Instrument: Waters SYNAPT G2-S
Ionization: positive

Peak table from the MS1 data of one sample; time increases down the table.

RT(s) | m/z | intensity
1326 | 347.311 | 5.6e2
1326 | 549.488 | 5.0e2
1326 | 315.177 | 4.0e2
1326 | 437.233 | 3.8e2
1330 | 829.661 | 8.1e2
1330 | 845.678 | 6.6e2
1330 | 509.363 | 5.3e2
1330 | 119.088 | 5.2e2
1330 | 796.733 | 5.2e2
1330 | 837.243 | 4.7e2
1330 | 799.616 | 4.6e2
1330 | 290.207 | 4.5e2
1330 | 340.393 | 4.1e2
1330 | 782.721 | 3.5e2
1330 | 621.357 | 3.3e2
1333 | 679.440 | 4.7e2
1333 | 193.170 | 4.5e2
1333 | 429.297 | 4.4e2
1333 | 841.643 | 3.7e2
1338 | 439.198 | 9.0e2
1338 | 556.440 | 5.1e2
1338 | 761.595 | 4.5e2
1338 | 707.466 | 3.9e2
1342 | 723.517 | 1.1e3
1342 | 745.547 | 6.3e2
1342 | 241.235 | 5.6e2
1342 | 693.445 | 5.1e2
1342 | 297.217 | 4.8e2
1342 | 290.173 | 4.2e2
1342 | 811.599 | 4.1e2
1342 | 437.204 | 4.1e2
1342 | 455.211 | 3.3e2
1347 | 320.295 | 6.8e2
1347 | 801.630 | 6.6e2
1347 | 577.365 | 6.4e2
1347 | 135.121 | 6.3e2
1347 | 827.648 | 6.2e2
1347 | 708.135 | 6.0e2
1347 | 751.571 | 5.3e2
1347 | 349.178 | 5.2e2
1347 | 357.240 | 5.1e2
1347 | 213.848 | 4.7e2
1347 | 374.654 | 4.3e2
1347 | 677.457 | 4.1e2
1347 | 246.182 | 4.0e2
1347 | 165.139 | 3.9e2
1347 | 485.355 | 3.6e2
1350 | 813.623 | 6.4e2
1350 | 212.164 | 4.6e2
1350 | 367.158 | 4.5e2
1350 | 634.447 | 4.3e2
1350 | 228.101 | 2.9e2
1355 | 621.400 | 1.0e3
1355 | 803.656 | 6.6e2
1355 | 523.302 | 6.3e2
1355 | 591.386 | 6.2e2
1355 | 459.304 | 4.9e2
1355 | 250.191 | 4.8e2
1355 | 175.145 | 4.8e2
1355 | 389.252 | 4.5e2
1355 | 575.498 | 4.3e2
1355 | 287.778 | 4.2e2
1355 | 356.684 | 4.0e2
1355 | 813.594 | 4.0e2
1355 | 584.471 | 3.9e2
1355 | 747.558 | 3.9e2
1355 | 577.333 | 3.5e2
1359 | 605.405 | 6.7e2
1359 | 445.295 | 6.2e2
1359 | 842.664 | 5.6e2
1359 | 342.018 | 5.5e2
1359 | 479.277 | 5.3e2
1359 | 351.140 | 4.9e2
1359 | 347.315 | 4.8e2
1359 | 844.674 | 4.7e2
1359 | 399.356 | 3.2e2
1362 | 552.633 | 6.4e2
1362 | 498.237 | 5.9e2
1362 | 611.351 | 5.7e2
1362 | 759.570 | 5.7e2
1362 | 476.306 | 5.6e2
1362 | 570.596 | 5.6e2
1362 | 787.585 | 5.2e2
1362 | 512.409 | 4.8e2
1362 | 269.266 | 4.7e2
1362 | 441.320 | 4.4e2
1362 | 115.958 | 3.3e2
1362 | 747.541 | 3.2e2
1367 | 843.691 | 9.2e2
1367 | 673.343 | 6.3e2
1367 | 182.173 | 6.3e2
1367 | 206.118 | 6.1e2
1367 | 790.632 | 4.1e2
1367 | 527.249 | 3.8e2
1367 | 833.680 | 3.6e2
1370 | 780.136 | 1.1e3
1370 | 824.762 | 5.3e2
1370 | 775.612 | 4.9e2
1375 | 817.651 | 9.9e2
1375 | 789.619 | 7.1e2
